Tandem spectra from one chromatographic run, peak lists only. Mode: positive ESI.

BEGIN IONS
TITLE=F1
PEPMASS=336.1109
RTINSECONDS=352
196.960 6
308.080 14
336.110 100
END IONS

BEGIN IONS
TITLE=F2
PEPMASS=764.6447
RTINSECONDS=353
184.052 11
236.132 7
482.378 10
498.375 10
499.377 4
500.390 32
501.394 12
502.406 12
575.508 6
576.507 20
577.516 21
578.522 8
599.510 3
674.540 18
675.544 5
761.612 20
762.625 40
764.643 100
END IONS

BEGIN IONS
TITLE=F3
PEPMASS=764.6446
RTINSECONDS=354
184.054 7
236.133 13
480.365 6
482.382 11
498.376 13
500.392 30
501.395 8
502.405 15
503.410 7
575.500 7
576.506 19
577.514 26
578.518 6
599.506 6
674.540 22
761.615 17
762.629 39
764.645 100
END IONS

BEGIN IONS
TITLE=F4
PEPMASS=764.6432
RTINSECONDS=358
184.054 6
236.133 17
482.380 9
498.385 7
499.379 6
500.391 35
501.398 10
502.410 13
575.499 5
576.505 25
577.515 20
578.520 11
673.530 9
674.541 21
675.544 7
761.611 22
762.626 30
764.642 100
END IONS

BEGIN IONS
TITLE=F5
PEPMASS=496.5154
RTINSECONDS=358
72.051 8
112.085 4
236.137 9
406.397 15
407.396 4
408.413 100
409.418 40
410.421 3
422.449 3
425.439 6
426.445 6
477.476 9
478.472 3
479.488 35
480.488 17
494.498 5
496.517 58
END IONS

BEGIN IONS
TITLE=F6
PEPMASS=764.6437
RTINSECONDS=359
184.053 4
236.133 11
482.379 6
498.376 9
499.379 5
500.390 31
501.395 11
502.406 16
576.504 19
577.514 24
578.521 11
673.530 6
674.544 23
675.540 4
687.571 4
761.616 16
762.628 31
764.643 100
END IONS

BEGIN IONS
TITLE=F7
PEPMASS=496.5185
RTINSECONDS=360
72.049 5
139.089 3
236.136 6
337.265 4
406.397 11
407.402 11
408.414 100
409.418 26
410.422 6
425.445 4
477.472 9
479.491 40
480.492 9
481.489 3
494.505 7
496.518 44
END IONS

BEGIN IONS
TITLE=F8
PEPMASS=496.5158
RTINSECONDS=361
81.041 4
98.957 5
184.958 4
236.133 8
337.264 6
406.399 29
407.407 5
408.415 100
409.416 41
410.420 5
423.424 3
425.438 5
426.443 4
477.472 8
479.491 52
480.493 23
494.498 9
496.517 53
END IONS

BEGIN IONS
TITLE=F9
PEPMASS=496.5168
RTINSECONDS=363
72.049 3
112.086 5
184.960 4
236.130 7
406.397 20
407.405 9
408.414 100
409.418 34
410.425 3
425.443 9
477.473 15
478.482 3
479.489 47
480.491 24
481.497 4
494.500 9
496.513 33
END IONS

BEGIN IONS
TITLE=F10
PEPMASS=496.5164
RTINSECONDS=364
72.051 3
236.135 17
406.397 19
407.409 5
408.414 100
409.416 22
410.418 6
425.444 6
477.473 6
478.489 4
479.486 30
480.491 13
494.498 5
496.516 43
END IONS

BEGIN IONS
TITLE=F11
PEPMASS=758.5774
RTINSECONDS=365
184.054 100
185.058 7
236.133 3
500.392 4
575.501 24
576.504 9
577.516 7
599.502 5
671.523 11
672.526 6
673.540 26
674.541 10
686.570 5
758.582 14
END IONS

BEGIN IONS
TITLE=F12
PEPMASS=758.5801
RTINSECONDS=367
184.054 100
185.056 5
498.376 4
500.396 5
575.503 19
576.503 8
577.514 7
599.504 4
671.524 12
672.522 5
673.539 25
674.539 8
686.570 3
758.587 11
END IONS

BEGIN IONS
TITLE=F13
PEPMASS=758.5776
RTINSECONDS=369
184.054 100
185.057 8
500.389 5
575.501 19
576.509 8
577.516 6
599.501 6
600.506 3
671.525 13
672.528 7
673.539 24
674.541 9
675.550 4
686.573 5
758.584 13
END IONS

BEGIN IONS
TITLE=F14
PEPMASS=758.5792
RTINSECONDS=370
184.054 100
185.057 8
500.390 5
575.502 22
576.504 6
577.516 6
599.504 6
671.523 13
672.529 8
673.539 27
674.544 11
686.573 4
758.581 14
END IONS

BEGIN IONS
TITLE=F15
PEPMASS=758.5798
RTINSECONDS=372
184.054 100
185.058 6
236.133 3
500.393 7
575.501 20
576.507 9
577.515 7
599.503 8
600.507 3
671.525 14
672.529 7
673.539 31
674.540 10
686.574 5
758.586 13
END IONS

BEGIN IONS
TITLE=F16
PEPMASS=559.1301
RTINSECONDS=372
224.047 3
225.038 1
236.139 1
281.039 2
285.013 1
286.998 2
299.046 2
301.042 3
356.058 3
357.056 3
367.095 1
557.396 1
559.130 100
END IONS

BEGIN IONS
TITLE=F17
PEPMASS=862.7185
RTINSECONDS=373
184.054 30
283.003 5
496.356 5
584.485 12
585.486 7
601.513 14
602.520 4
739.417 5
781.631 5
806.578 8
807.558 5
844.708 100
845.712 63
846.718 18
847.718 5
859.525 5
860.700 20
862.713 9
END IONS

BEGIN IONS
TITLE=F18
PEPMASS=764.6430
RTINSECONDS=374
184.054 5
236.134 14
482.378 5
498.377 9
499.383 3
500.392 34
501.394 9
502.407 17
503.410 4
576.505 11
577.516 11
673.541 7
674.541 25
675.549 7
687.576 4
761.613 17
762.624 25
764.644 100
END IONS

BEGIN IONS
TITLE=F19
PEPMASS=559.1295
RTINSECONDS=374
124.015 5
286.995 6
301.201 15
474.378 5
557.417 6
559.132 100
END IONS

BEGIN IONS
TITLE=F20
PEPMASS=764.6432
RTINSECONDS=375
184.055 5
236.133 13
480.365 4
482.381 5
498.378 8
499.376 4
500.391 32
501.394 8
502.407 18
503.410 5
576.505 7
577.517 12
578.515 4
673.540 5
674.544 17
761.612 12
762.626 25
764.643 100
END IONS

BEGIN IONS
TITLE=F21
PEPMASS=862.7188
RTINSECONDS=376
184.053 33
236.136 6
283.005 8
478.353 7
496.361 12
497.365 6
584.487 22
585.492 9
600.508 4
601.517 12
806.569 5
844.706 100
845.711 83
846.712 19
847.718 8
859.688 4
860.703 25
862.710 11
END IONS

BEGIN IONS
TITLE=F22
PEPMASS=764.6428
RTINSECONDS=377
184.053 4
236.134 17
482.382 6
498.375 10
499.379 5
500.391 36
501.394 12
502.404 19
503.413 5
576.508 8
577.516 16
578.520 4
673.541 5
674.541 20
675.545 5
761.613 14
762.623 24
764.643 100
END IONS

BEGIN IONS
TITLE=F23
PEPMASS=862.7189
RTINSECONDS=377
184.054 24
236.137 5
283.004 11
284.014 3
496.358 8
566.477 4
575.500 4
584.490 13
585.492 6
601.517 6
781.640 3
806.582 3
844.710 100
845.711 53
846.713 24
847.716 6
860.708 20
862.726 7
END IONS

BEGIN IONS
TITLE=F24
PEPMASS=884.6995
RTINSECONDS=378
184.054 44
214.128 8
283.007 26
575.498 20
576.504 21
763.429 7
781.640 13
795.614 28
796.629 16
797.632 100
798.630 43
799.646 18
825.617 16
826.503 12
826.621 8
863.724 8
882.684 24
884.700 90
END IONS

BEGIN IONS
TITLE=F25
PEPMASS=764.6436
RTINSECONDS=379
184.053 4
236.134 13
482.380 7
498.376 10
500.391 34
501.394 10
502.406 16
503.411 5
576.505 9
577.517 12
578.521 5
673.535 3
674.543 15
675.545 5
687.575 3
761.614 13
762.625 24
764.643 100
END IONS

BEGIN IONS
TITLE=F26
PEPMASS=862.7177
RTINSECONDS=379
184.053 24
236.133 4
283.003 6
496.360 5
497.364 4
575.508 3
584.489 17
585.496 7
601.515 5
602.518 3
772.613 4
844.706 100
845.709 68
846.716 22
847.729 5
859.686 4
860.699 22
862.726 9
END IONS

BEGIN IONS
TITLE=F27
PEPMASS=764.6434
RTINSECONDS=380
236.134 11
480.365 3
482.382 7
498.376 11
499.380 3
500.392 25
501.395 9
502.408 17
503.410 5
576.506 10
577.516 11
578.521 6
673.537 4
674.544 15
675.547 4
761.611 13
762.626 21
764.643 100
END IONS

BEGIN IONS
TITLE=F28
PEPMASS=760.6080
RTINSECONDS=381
184.054 100
185.056 7
236.134 7
498.377 10
500.390 24
502.408 10
575.503 26
576.505 9
577.518 10
599.502 9
600.506 7
671.525 20
672.527 9
673.538 46
674.542 18
686.568 8
758.586 18
760.608 30
END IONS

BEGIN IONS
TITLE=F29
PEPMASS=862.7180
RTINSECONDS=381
184.053 21
496.360 7
512.350 4
584.489 14
585.491 5
601.523 9
772.626 4
806.575 3
844.709 100
845.710 66
846.716 20
847.725 8
859.678 3
860.705 22
862.720 5
END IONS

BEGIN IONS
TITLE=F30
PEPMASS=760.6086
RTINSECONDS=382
184.054 100
185.057 6
236.135 6
498.375 10
500.392 22
501.396 5
502.408 10
575.501 22
576.504 11
577.514 16
599.503 9
671.523 24
672.529 10
673.539 45
674.543 20
686.570 7
758.587 18
760.610 40
END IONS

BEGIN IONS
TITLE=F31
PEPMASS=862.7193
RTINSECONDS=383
184.054 17
236.131 3
496.359 7
584.490 10
585.496 5
601.522 4
781.625 3
844.705 100
845.711 53
846.714 24
847.712 3
860.704 23
862.720 6
END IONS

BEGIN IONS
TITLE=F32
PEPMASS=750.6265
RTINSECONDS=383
184.053 11
185.057 5
236.134 20
336.119 3
470.381 4
474.378 4
480.357 4
486.379 3
488.391 28
489.395 12
498.373 15
499.373 5
500.380 4
575.507 7
747.485 4
747.621 5
748.617 13
750.628 100
END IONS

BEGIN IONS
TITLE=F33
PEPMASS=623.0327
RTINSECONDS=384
269.921 5
289.929 5
331.943 9
351.953 7
353.943 5
393.963 18
413.968 12
415.964 11
455.983 18
457.979 7
475.990 19
477.985 32
540.003 88
541.009 7
558.014 31
623.032 100
END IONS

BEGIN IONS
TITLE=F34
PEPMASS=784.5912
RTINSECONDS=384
184.053 100
185.057 5
207.981 5
599.503 14
600.505 6
699.557 20
700.556 9
712.586 3
784.592 8
END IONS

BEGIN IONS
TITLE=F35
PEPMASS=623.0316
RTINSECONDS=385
289.933 6
331.942 6
351.953 6
353.945 5
393.964 20
413.969 9
415.965 10
455.980 11
475.991 13
477.988 27
478.983 4
540.005 89
541.004 10
558.014 30
559.014 5
623.031 100
END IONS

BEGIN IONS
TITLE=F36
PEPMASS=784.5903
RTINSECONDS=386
86.031 4
184.054 100
185.057 7
207.981 5
599.503 13
600.508 5
699.558 19
700.560 7
712.585 3
784.594 10
END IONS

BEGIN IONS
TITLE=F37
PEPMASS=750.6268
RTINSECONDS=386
144.079 3
184.054 14
236.135 15
237.137 4
385.225 3
480.366 6
486.374 5
487.383 4
488.392 37
489.396 5
498.377 12
499.376 4
500.388 3
575.504 3
653.476 6
747.599 3
748.617 5
750.629 100
END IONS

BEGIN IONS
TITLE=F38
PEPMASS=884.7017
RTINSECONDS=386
184.053 28
236.132 8
283.011 14
575.504 20
576.507 10
741.441 12
781.636 9
795.611 36
796.622 20
797.632 97
798.635 55
799.643 15
825.626 13
826.511 11
826.633 9
881.725 12
882.689 19
884.702 100
END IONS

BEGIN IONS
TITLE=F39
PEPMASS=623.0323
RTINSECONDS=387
269.924 5
289.929 4
291.927 4
331.943 8
351.951 5
373.956 5
393.963 19
395.958 4
413.969 5
415.968 11
455.982 15
457.976 6
475.987 15
477.985 34
540.004 76
541.006 9
558.014 26
623.032 100
END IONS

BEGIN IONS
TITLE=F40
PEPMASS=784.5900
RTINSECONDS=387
184.054 100
185.057 6
207.980 10
599.501 12
600.503 5
699.555 24
700.560 9
712.587 4
784.593 10
END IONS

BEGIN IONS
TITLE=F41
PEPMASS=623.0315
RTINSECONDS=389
287.935 4
289.932 6
290.916 6
292.913 4
331.945 6
351.951 8
393.963 22
413.971 11
415.968 11
455.982 13
457.977 4
475.988 17
477.985 30
478.984 4
540.003 86
541.007 11
558.013 27
623.031 100
END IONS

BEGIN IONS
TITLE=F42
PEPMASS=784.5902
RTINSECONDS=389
184.054 100
185.057 4
207.981 8
599.503 13
600.508 6
697.539 4
699.554 24
700.558 11
712.586 3
784.590 8
END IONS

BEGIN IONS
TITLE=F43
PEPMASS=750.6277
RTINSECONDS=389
184.054 8
236.133 15
470.380 5
480.364 5
486.370 2
488.391 34
489.391 9
498.381 12
499.371 3
500.382 2
575.504 4
653.473 10
654.502 2
655.482 3
734.597 3
747.643 2
748.614 4
750.626 100
END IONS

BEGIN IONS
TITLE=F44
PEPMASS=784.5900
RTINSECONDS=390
184.054 100
185.056 6
207.981 7
599.502 13
600.505 6
699.554 23
700.559 10
712.586 4
784.590 10
END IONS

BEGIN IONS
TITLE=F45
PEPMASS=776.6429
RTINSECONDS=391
144.080 3
146.959 6
184.054 18
236.135 5
480.367 5
496.396 4
498.372 12
499.384 6
514.409 26
515.409 12
575.501 5
599.502 8
686.544 12
687.529 4
721.478 3
773.609 8
774.631 3
776.643 100
END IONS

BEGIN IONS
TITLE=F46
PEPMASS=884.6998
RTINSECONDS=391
172.094 9
184.054 35
283.006 13
471.099 12
473.096 48
474.104 17
475.092 14
575.502 23
781.640 19
795.618 37
796.623 19
797.630 89
798.636 43
799.639 23
825.627 16
881.749 12
882.694 23
884.701 100
END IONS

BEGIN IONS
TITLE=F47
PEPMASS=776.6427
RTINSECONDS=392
184.055 14
236.136 7
480.364 6
498.378 15
499.383 6
514.409 25
515.408 10
516.417 3
575.500 6
576.507 3
597.492 5
599.510 5
685.531 4
686.541 8
773.448 7
773.614 5
774.631 3
776.642 100
END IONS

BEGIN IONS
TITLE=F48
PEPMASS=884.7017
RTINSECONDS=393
184.054 39
283.007 18
471.101 11
473.102 17
575.499 15
576.504 9
741.442 10
763.426 11
781.646 16
782.634 12
795.611 36
796.621 26
797.629 100
798.637 43
799.638 23
881.737 17
882.688 20
884.701 100
END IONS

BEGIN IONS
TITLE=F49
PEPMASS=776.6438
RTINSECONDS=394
146.959 5
184.053 14
236.134 11
480.366 5
498.377 13
499.381 5
514.407 22
515.413 12
575.505 6
599.504 7
686.564 3
721.478 3
773.444 5
773.624 5
774.507 10
774.622 3
775.001 4
776.643 100
END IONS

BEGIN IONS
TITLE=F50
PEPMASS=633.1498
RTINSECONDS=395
73.017 1
95.058 1
223.045 3
225.027 1
282.035 2
283.036 1
286.998 2
301.053 2
355.058 3
357.058 6
498.374 3
631.458 2
633.149 100
END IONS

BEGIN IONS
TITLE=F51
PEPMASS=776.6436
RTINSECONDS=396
146.960 3
184.055 13
236.133 10
480.365 3
496.396 3
498.374 16
499.384 4
514.407 26
515.407 13
575.505 4
597.486 3
599.499 6
686.540 4
687.547 4
773.608 4
774.515 3
774.999 4
776.642 100
END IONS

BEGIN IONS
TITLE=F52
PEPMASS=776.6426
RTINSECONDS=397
184.054 12
236.134 7
480.365 4
496.400 4
498.375 14
499.375 5
514.407 27
515.414 11
516.411 3
575.507 3
589.479 2
597.486 2
599.511 3
721.485 3
773.611 3
774.590 3
774.618 3
776.642 100
END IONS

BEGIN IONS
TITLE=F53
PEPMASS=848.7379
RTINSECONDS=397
144.079 4
184.055 4
236.134 8
480.362 10
498.377 20
499.373 3
575.500 5
584.490 15
585.495 5
586.504 16
587.510 8
832.709 5
846.574 3
846.723 81
848.738 100
END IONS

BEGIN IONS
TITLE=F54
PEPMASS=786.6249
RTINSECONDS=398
184.054 100
185.056 7
207.981 5
599.500 4
600.504 5
697.542 4
699.554 30
700.557 15
701.564 4
712.590 5
784.593 9
786.624 20
END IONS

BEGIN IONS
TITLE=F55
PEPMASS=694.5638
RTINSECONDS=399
120.941 11
148.073 10
158.058 19
176.072 16
194.083 28
263.223 14
337.264 28
340.274 24
364.277 25
366.291 9
432.326 34
456.325 16
575.505 14
597.486 19
598.494 10
599.501 100
600.507 30
694.565 11
END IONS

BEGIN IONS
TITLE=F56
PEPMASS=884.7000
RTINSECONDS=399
184.054 40
283.005 15
575.504 22
621.488 13
719.466 11
741.450 10
781.632 24
782.636 10
795.614 47
796.617 31
797.626 98
798.637 51
799.641 19
825.620 15
863.716 12
881.728 21
882.689 48
884.703 100
END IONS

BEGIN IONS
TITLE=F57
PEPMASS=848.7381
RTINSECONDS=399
184.056 6
236.131 7
480.366 3
498.379 15
499.378 4
566.491 4
570.473 3
575.511 4
584.489 21
585.492 9
586.501 12
587.509 3
787.633 3
832.711 4
846.723 89
848.738 100
END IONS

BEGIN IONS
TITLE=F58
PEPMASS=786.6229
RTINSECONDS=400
184.054 100
185.056 5
207.981 4
599.503 5
600.507 6
603.535 4
697.539 4
699.556 27
700.558 13
701.559 3
712.585 4
784.591 10
786.625 22
END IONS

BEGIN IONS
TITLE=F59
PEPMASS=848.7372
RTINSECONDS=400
184.051 4
236.133 8
480.362 5
498.375 13
499.382 4
566.484 4
568.498 3
575.505 5
584.489 18
585.494 6
586.502 13
587.500 9
786.631 2
832.716 6
845.699 3
846.614 3
846.724 73
848.737 100
END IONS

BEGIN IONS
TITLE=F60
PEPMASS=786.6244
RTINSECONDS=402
184.054 100
185.057 7
207.980 8
599.503 6
600.510 4
603.532 4
697.545 4
699.556 26
700.560 15
701.560 4
784.592 10
786.623 21
END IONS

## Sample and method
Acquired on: impact HD
Run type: pooled QC
Data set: Mount Pisgah Mushrooms 2019 Samples
